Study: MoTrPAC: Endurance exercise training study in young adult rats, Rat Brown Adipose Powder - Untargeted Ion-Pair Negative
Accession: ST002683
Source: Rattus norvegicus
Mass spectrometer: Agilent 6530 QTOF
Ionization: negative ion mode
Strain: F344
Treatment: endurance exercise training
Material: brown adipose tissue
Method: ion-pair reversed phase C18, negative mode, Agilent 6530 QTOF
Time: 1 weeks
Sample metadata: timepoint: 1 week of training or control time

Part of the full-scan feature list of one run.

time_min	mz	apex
0.34	59.015	2.2e4
0.36	310.203	1.5e4
1.02	807.032	2.0e4
1.04	583.009	1.3e5
1.04	305.038	8.8e4
1.04	665.015	8.6e4
1.04	485.027	7.8e4
1.04	567.034	6.4e4
1.04	387.045	5.4e4
1.04	845.004	5.1e4
1.04	747.022	5.0e4
1.04	649.040	3.3e4
1.04	756.977	2.3e4
1.04	854.958	1.6e4
1.04	743.000	1.5e4
1.04	396.999	1.4e4
1.04	1018.971	1.3e4
1.05	403.020	1.3e5
1.05	503.001	2.4e4
1.05	494.981	2.1e4
1.05	944.985	1.7e4
1.05	936.965	1.5e4
1.05	674.970	1.4e4
1.05	772.952	1.2e4
1.10	141.024	3.6e5
1.10	762.998	9.0e4
1.10	59.017	6.8e4
1.10	420.994	3.6e4
1.10	862.978	3.0e4
1.10	1024.992	2.4e4
1.10	419.998	2.3e4
1.10	1042.968	2.1e4
1.10	435.973	1.7e4
1.10	1155.930	1.6e4
1.10	1041.971	1.4e4
1.10	322.016	1.3e4
1.10	405.020	1.3e4
1.10	1106.998	1.3e4
1.17	239.116	4.6e4
1.17	225.100	2.3e4
